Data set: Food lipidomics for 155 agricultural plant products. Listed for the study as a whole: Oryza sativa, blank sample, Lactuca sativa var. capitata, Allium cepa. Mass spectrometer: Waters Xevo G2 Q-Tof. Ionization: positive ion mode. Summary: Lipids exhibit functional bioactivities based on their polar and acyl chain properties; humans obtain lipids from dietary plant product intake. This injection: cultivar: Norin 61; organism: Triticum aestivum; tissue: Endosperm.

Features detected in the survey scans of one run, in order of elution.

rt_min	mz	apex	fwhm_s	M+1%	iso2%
12.87	197.120	6.9e2	3	-	-
12.87	193.122	6.5e2	4	-	-
12.87	241.145	6.4e2	5	-	-
12.88	228.200	1.5e3	5	-	-
12.88	157.089	1.1e3	2	-	-
12.88	197.150	6.8e2	2	-	-
12.88	155.112	6.5e2	3	-	-
12.88	419.310	6.4e2	2	-	-
12.88	239.132	9.8e2	2	-	-
12.88	171.105	8.1e2	3	-	-
12.89	167.076	1.0e3	3	-	-
12.89	244.158	8.0e2	2	-	-
12.89	195.124	7.8e2	4	-	-
12.89	188.961	1.7e3	5	-	-
12.89	167.109	1.2e3	2	-	-
12.89	129.099	8.4e2	2	-	-
12.89	139.045	8.4e2	2	-	-
12.89	209.118	7.2e2	5	-	-
12.89	255.158	7.0e2	3	-	-
12.90	169.120	7.3e2	2	-	-
12.90	119.089	6.7e2	2	-	-
12.90	244.155	5.8e2	2	-	-
12.91	237.152	6.2e2	3	-	-
12.91	251.125	5.9e2	3	-	-
12.91	274.168	6.2e2	5	-	-
12.92	253.146	7.5e2	2	-	-
12.92	102.094	6.4e2	7	-	-
12.92	419.317	6.0e2	2	-	-
12.93	255.162	7.1e2	3	-	-
12.93	293.176	6.0e2	2	-	-
12.94	251.184	1.2e3	6	-	-
12.94	267.115	9.3e2	2	-	-
12.94	157.087	8.5e2	3	-	-
12.94	141.094	6.1e2	6	-	-
12.94	190.959	1.8e3	11	-	-
12.94	193.127	7.8e2	2	-	-
12.94	210.121	7.1e2	1	-	-
12.94	125.987	5.8e2	1	-	-
12.95	229.143	1.1e3	2	-	-
12.95	171.103	9.4e2	2	-	-
12.95	253.144	8.9e2	2	-	-
12.95	269.141	8.8e2	3	-	-
12.95	139.051	8.7e2	7	-	-
12.95	129.107	7.1e2	1	-	-
12.95	279.159	1.1e3	2	-	-
12.96	288.177	8.1e2	3	-	-
12.97	171.149	1.4e3	3	-	-
12.97	195.104	9.0e2	6	-	-
12.97	209.122	6.5e2	7	-	-
12.97	203.091	6.3e2	3	-	-
12.97	103.959	6.3e2	2	-	-
12.97	246.171	1.2e3	7	-	-
12.97	209.118	8.3e2	3	-	-
12.97	271.154	6.9e2	2	-	-
12.97	213.113	1.1e3	6	-	-
12.98	170.128	1.6e3	3	-	-
12.98	255.158	1.1e3	3	-	-
12.98	241.105	6.6e2	6	-	-
12.98	171.107	6.4e2	2	-	-
12.98	215.126	7.9e2	3	-	-
12.98	257.144	7.1e2	4	-	-
12.99	123.082	1.0e3	10	-	-
12.99	251.190	9.0e2	6	-	-
12.99	262.169	6.3e2	1	-	-
12.99	157.085	9.3e2	3	-	-
12.99	197.118	7.6e2	2	-	-
12.99	265.099	6.9e2	1	-	-
12.99	229.099	6.1e2	2	-	-
12.99	127.075	6.0e2	2	-	-
13.00	129.104	9.8e2	4	-	-
13.00	156.080	7.0e2	3	-	-
13.01	235.132	8.2e2	3	-	-
13.01	211.093	8.1e2	2	-	-
13.01	139.046	7.1e2	2	-	-
13.01	269.136	6.5e2	3	-	-
13.01	241.145	6.0e2	3	-	-
13.01	255.161	9.3e2	3	-	-
13.01	237.149	5.9e2	5	-	-
13.01	156.111	5.9e2	3	-	-
13.02	211.136	1.6e3	7	-	-
13.02	288.183	7.9e2	3	-	-
13.02	213.111	7.9e2	1	-	-
13.03	197.120	8.6e2	1	-	-
13.03	199.098	6.0e2	1	-	-
13.03	229.146	1.1e3	5	-	-
13.03	130.160	1.0e3	1	-	-
13.03	253.144	7.8e2	5	-	-
13.03	181.092	7.2e2	2	-	-
13.03	213.150	6.1e2	2	-	-
13.03	257.139	5.9e2	4	-	-
13.04	232.155	6.9e2	1	-	-
13.04	234.130	6.1e2	2	-	-
13.04	243.157	1.0e3	1	-	-
13.04	113.057	9.2e2	3	-	-
13.04	125.099	7.8e2	2	-	-
13.04	228.126	6.4e2	2	-	-
13.04	201.112	9.7e2	13	-	-
13.04	185.117	7.4e2	11	-	-
13.04	274.166	7.3e2	4	-	-
13.05	262.178	6.5e2	2	-	-
13.05	267.158	7.3e2	6	-	-
13.06	245.138	6.7e2	4	-	-
13.07	228.197	1.2e3	10	-	-
13.07	225.114	9.4e2	15	-	-
13.07	229.111	5.9e2	4	-	-
13.07	265.142	5.8e2	1	-	-
13.07	197.117	1.1e3	4	-	-
13.07	153.091	1.1e3	1	-	-
13.08	288.184	9.2e2	2	-	-
13.08	211.098	9.7e2	3	-	-
13.08	255.154	9.0e2	1	-	-
13.08	217.114	7.6e2	2	-	-
13.08	244.148	7.0e2	2	-	-
13.08	279.162	5.8e2	2	-	-
13.08	129.103	1.1e3	3	-	-
13.08	199.166	5.9e2	3	-	-
13.09	151.099	7.6e2	3	-	-
13.09	157.085	9.3e2	3	-	-
13.09	185.082	6.0e2	4	-	-
13.10	155.111	8.3e2	3	-	-
13.10	262.166	7.3e2	5	-	-
13.10	223.136	6.6e2	3	-	-
13.11	115.076	7.1e2	7	-	-
13.11	260.154	9.9e2	4	-	-
13.11	182.190	9.4e2	3	-	-
13.11	119.090	7.1e2	22	-	-
13.12	213.113	1.2e3	11	-	-
13.12	269.139	1.1e3	6	-	-
13.12	105.955	8.4e2	7	-	-
13.13	251.187	1.0e3	4	-	-
13.13	205.087	7.4e2	3	-	-
13.13	253.105	7.1e2	4	-	-
13.13	187.094	6.6e2	7	-	-
13.14	211.097	1.3e3	9	-	-
13.14	193.144	6.3e2	4	-	-
13.14	125.097	5.9e2	2	-	-
13.14	197.117	1.0e3	6	-	-
13.14	229.149	9.1e2	1	-	-
13.14	195.138	7.1e2	4	-	-
13.14	195.122	8.7e2	9	-	-
13.16	288.177	9.6e2	5	-	-
13.16	246.168	8.1e2	3	-	-
13.16	129.102	6.0e2	3	-	-
13.17	183.105	1.6e3	5	-	-
13.17	229.141	1.1e3	5	-	-
13.17	105.954	8.5e2	16	-	-
13.17	253.145	7.3e2	5	-	-
13.17	269.142	6.5e2	2	-	-
13.19	195.102	7.4e2	10	-	-
13.20	244.157	1.1e3	11	-	-
13.21	223.133	5.9e2	7	-	-
13.22	272.153	5.8e2	5	-	-
13.23	103.957	1.5e3	37	-	-
13.23	185.082	6.0e2	5	-	-
13.24	215.126	7.1e2	7	-	-
13.24	274.164	6.2e2	5	-	-
13.25	246.171	1.0e3	4	-	-
13.25	256.163	9.5e2	3	-	-
13.26	255.158	1.2e3	9	-	-
13.26	181.090	6.3e2	2	-	-
13.26	269.171	5.8e2	11	-	-
13.28	130.162	7.1e2	3	-	-
13.29	209.119	8.4e2	8	-	-
13.29	199.096	7.6e2	5	-	-
13.29	262.164	6.2e2	14	-	-
13.29	139.073	6.0e2	5	-	-
13.29	213.110	1.4e3	7	-	-
13.29	225.112	1.1e3	15	-	-
13.29	246.167	9.3e2	4	-	-
13.29	185.120	8.6e2	6	-	-
13.29	245.139	7.9e2	5	-	-
13.29	173.079	7.0e2	4	-	-
13.29	272.148	6.2e2	4	-	-
13.31	171.150	1.2e3	17	-	-
13.31	197.121	7.8e2	12	-	-
13.31	267.154	6.7e2	6	-	-
13.31	195.138	6.3e2	3	-	-
13.31	262.163	7.3e2	2	-	-
13.32	157.084	9.1e2	8	-	-
13.34	187.105	6.8e2	2	-	-
13.35	244.156	9.3e2	5	-	-
13.35	213.150	8.5e2	3	-	-
13.35	228.195	1.3e3	3	-	-
13.35	147.985	6.2e2	5	-	-
13.36	251.187	7.8e2	8	-	-
13.36	276.145	6.0e2	6	-	-
13.37	246.166	9.3e2	4	-	-
13.38	228.197	1.1e3	2	-	-
13.38	187.096	1.0e3	6	-	-
13.38	223.093	6.6e2	1	-	-
13.38	169.122	6.3e2	6	-	-
13.38	269.181	6.2e2	3	-	-
13.38	225.151	6.1e2	3	-	-
13.38	271.150	6.1e2	8	-	-
13.39	209.114	8.7e2	2	-	-
13.39	165.093	8.2e2	4	-	-
13.39	223.133	8.0e2	10	-	-
13.39	119.091	7.1e2	12	-	-
13.39	157.087	1.1e3	17	-	-
13.39	267.158	6.0e2	2	-	-
13.40	255.157	1.1e3	4	-	-
13.40	141.091	9.1e2	11	-	-
13.40	258.142	7.2e2	3	-	-
13.41	229.144	1.3e3	11	-	-
13.41	306.182	8.5e2	2	-	-
13.41	171.152	8.5e2	2	-	-
13.41	245.143	7.7e2	3	-	-
13.41	243.124	1.3e3	2	-	-
13.41	288.176	7.4e2	4	-	-
13.42	251.126	7.8e2	2	-	-
13.42	267.119	6.5e2	2	-	-
13.42	228.131	5.8e2	6	-	-
13.43	137.097	6.6e2	15	-	-
13.43	139.051	1.4e3	6	-	-
13.43	105.954	6.4e2	10	-	-
13.43	179.105	6.2e2	3	-	-
13.43	272.154	6.2e2	6	-	-
13.44	229.108	1.1e3	3	-	-
13.44	269.136	7.0e2	2	-	-
13.44	288.181	1.6e3	5	-	-
13.44	127.077	9.2e2	5	-	-
13.44	211.101	8.2e2	3	-	-
13.44	237.149	7.2e2	12	-	-
13.45	241.145	6.7e2	3	-	-
13.45	279.155	6.6e2	2	-	-
13.45	190.958	1.6e3	31	-	-
13.45	182.189	6.7e2	3	-	-
13.46	262.165	1.4e3	2	-	-
13.46	123.081	1.0e3	12	-	-
13.46	251.170	8.3e2	2	-	-
13.46	246.135	6.0e2	4	-	-
13.47	229.141	1.5e3	3	-	-
13.47	213.153	8.3e2	2	-	-
13.47	285.171	7.2e2	2	-	-
13.47	257.139	6.2e2	3	-	-
13.48	239.129	1.0e3	2	-	-
13.48	111.082	6.9e2	4	-	-
13.48	253.147	1.2e3	2	-	-
13.48	302.196	9.4e2	4	-	-
13.48	134.119	8.4e2	6	-	-
13.48	267.118	8.1e2	2	-	-
13.48	267.162	8.0e2	4	-	-
13.48	287.150	6.6e2	2	-	-
13.48	139.044	6.4e2	3	-	-
13.48	187.100	5.8e2	2	-	-
13.49	245.141	6.0e2	2	-	-
13.49	139.076	8.0e2	4	-	-
13.49	215.129	7.3e2	5	-	-
13.50	157.083	1.3e3	2	-	-
13.50	185.116	8.6e2	3	-	-
13.50	195.100	7.5e2	2	-	-
13.50	234.137	6.5e2	2	-	-
13.50	193.147	6.0e2	2	-	-
13.50	225.115	1.1e3	4	-	-
13.50	153.093	8.2e2	1	-	-
13.50	173.084	7.8e2	1	-	-
13.50	269.174	6.9e2	5	-	-
13.50	119.085	6.3e2	1	-	-
13.51	274.167	1.0e3	6	-	-
13.51	217.113	8.5e2	2	-	-
13.51	244.157	8.4e2	3	-	-
13.51	195.139	7.0e2	2	-	-
13.51	155.071	6.3e2	2	-	-
13.51	223.132	1.4e3	2	-	-
13.51	167.107	1.2e3	6	-	-
13.51	141.092	7.7e2	4	-	-
13.51	187.097	6.3e2	2	-	-
13.51	199.099	6.2e2	4	-	-
13.51	171.150	1.1e3	5	-	-
13.51	274.161	8.0e2	2	-	-
13.51	115.077	7.3e2	12	-	-
13.51	302.156	7.0e2	2	-	-
13.51	169.124	6.3e2	4	-	-
13.52	251.184	7.1e2	2	-	-
13.52	182.193	6.1e2	2	-	-
13.53	262.168	9.2e2	4	-	-
13.53	269.135	7.9e2	3	-	-
13.53	213.152	6.9e2	2	-	-
13.53	267.123	6.1e2	2	-	-
13.53	229.147	1.3e3	3	-	-
13.53	253.181	7.4e2	2	-	-
13.53	230.149	6.8e2	2	-	-
13.53	181.085	5.9e2	3	-	-
13.54	228.198	1.0e3	8	-	-
13.54	137.096	7.2e2	3	-	-
13.54	111.080	6.1e2	4	-	-
13.54	195.102	7.6e2	3	-	-
13.54	237.110	6.8e2	2	-	-
13.55	153.090	1.1e3	8	-	-
13.55	274.166	1.1e3	3	-	-
13.55	245.143	6.2e2	3	-	-
13.56	246.170	1.1e3	7	-	-
13.56	193.122	9.2e2	2	-	-
13.56	179.107	8.7e2	1	-	-
13.56	302.192	6.8e2	6	-	-
13.56	141.090	6.6e2	3	-	-
13.56	243.126	9.5e2	1	-	-
13.57	157.087	1.1e3	15	-	-
13.57	267.154	7.9e2	4	-	-
13.57	185.110	7.3e2	1	-	-
13.57	101.061	6.7e2	7	-	-
13.57	260.150	1.5e3	20	22	-
13.57	156.111	9.2e2	2	-	-
13.57	129.103	6.4e2	5	-	-
13.59	209.118	1.4e3	6	-	-
13.59	185.118	9.3e2	5	-	-
13.59	185.121	7.4e2	3	-	-
13.59	267.164	6.5e2	4	-	-
13.59	165.093	6.4e2	9	-	-
13.59	129.101	9.7e2	2	-	-
13.59	241.145	7.2e2	6	-	-
13.60	251.129	6.1e2	6	-	-
13.60	213.148	1.2e3	3	-	-
13.60	318.190	9.9e2	3	-	-
13.60	197.123	9.4e2	3	-	-
13.60	255.121	7.4e2	4	-	-
13.60	223.159	6.8e2	1	-	-
13.60	170.114	5.8e2	2	-	-
13.61	185.081	7.4e2	3	-	-
13.61	288.182	9.7e2	1	-	-
13.61	134.120	6.4e2	3	-	-
13.61	255.195	6.1e2	6	-	-
13.62	229.145	1.5e3	9	-	-
13.62	155.109	9.0e2	3	-	-
13.62	285.173	8.6e2	3	-	-
13.62	267.151	7.9e2	1	-	-
13.62	253.142	7.2e2	1	-	-
13.62	269.141	6.6e2	1	-	-
13.62	193.148	6.4e2	2	-	-
13.62	195.104	6.1e2	5	-	-
13.62	209.122	1.3e3	2	-	-
13.62	143.068	7.5e2	2	-	-
13.62	269.175	6.1e2	2	-	-
13.62	181.126	7.1e2	4	-	-
13.63	262.165	8.2e2	3	-	-
13.63	251.164	6.2e2	1	-	-
13.63	171.103	1.4e3	5	-	-
13.63	228.197	9.9e2	3	-	-
13.63	318.190	7.5e2	2	-	-
13.63	215.128	6.8e2	2	-	-
13.63	253.175	5.8e2	1	-	-
13.64	239.129	1.4e3	5	-	-
13.64	185.117	1.1e3	3	-	-
13.64	274.162	8.5e2	2	-	-
13.65	258.171	6.4e2	2	-	-
13.65	231.122	9.1e2	1	-	-
13.65	243.122	7.9e2	6	-	-
13.65	155.070	7.4e2	2	-	-
13.65	105.956	7.1e2	8	-	-
13.65	302.199	6.1e2	3	-	-
13.65	181.083	5.8e2	3	-	-
13.66	237.147	7.8e2	2	-	-
13.66	181.087	7.0e2	5	-	-
13.66	190.943	6.5e2	1	-	-
13.66	199.095	6.3e2	2	-	-
13.66	115.077	6.3e2	1	-	-
13.66	228.127	6.2e2	3	-	-
13.66	151.100	8.8e2	2	-	-
13.66	193.123	8.0e2	3	-	-
13.66	143.072	6.2e2	2	-	-
13.67	211.097	1.3e3	9	-	-
13.67	130.160	6.4e2	2	-	-
13.68	185.121	8.1e2	3	-	-
13.68	115.074	1.1e3	2	-	-
13.68	274.166	1.0e3	4	-	-
13.68	226.182	6.3e2	2	-	-
13.69	269.138	9.1e2	4	-	-
13.69	129.104	7.0e2	2	-	-
13.69	229.144	1.4e3	16	-	-
13.69	241.144	9.4e2	3	-	-
13.69	115.080	7.8e2	4	-	-
13.69	195.140	7.3e2	5	-	-
13.70	209.117	1.3e3	4	-	-
13.70	255.161	9.0e2	4	-	-
13.70	223.133	6.8e2	1	-	-
13.70	179.106	5.9e2	6	-	-
13.70	260.152	1.4e3	4	-	-
13.70	121.102	5.9e2	2	-	-
13.71	187.098	8.0e2	2	-	-
13.71	318.198	7.5e2	3	-	-
13.71	245.134	7.3e2	1	-	-
13.71	137.097	7.3e2	3	-	-
13.71	103.962	6.2e2	1	-	-
13.71	269.141	6.8e2	6	-	-
13.71	157.084	1.1e3	4	-	-
13.71	227.203	6.6e2	2	-	-
13.71	199.098	6.0e2	3	-	-
13.71	113.062	6.0e2	1	-	-
13.72	220.158	6.1e2	2	-	-
13.72	165.092	1.3e3	2	-	-
13.72	251.186	8.3e2	11	-	-
13.73	217.110	8.6e2	4	-	-
13.73	193.145	6.3e2	3	-	-
13.73	111.083	5.9e2	10	-	-
13.73	139.081	1.2e3	1	-	-
13.73	237.150	7.6e2	2	-	-
13.73	195.139	7.2e2	2	-	-
13.74	188.959	1.7e3	10	-	-
13.74	171.151	1.2e3	4	-	-
13.74	156.079	6.1e2	1	-	-
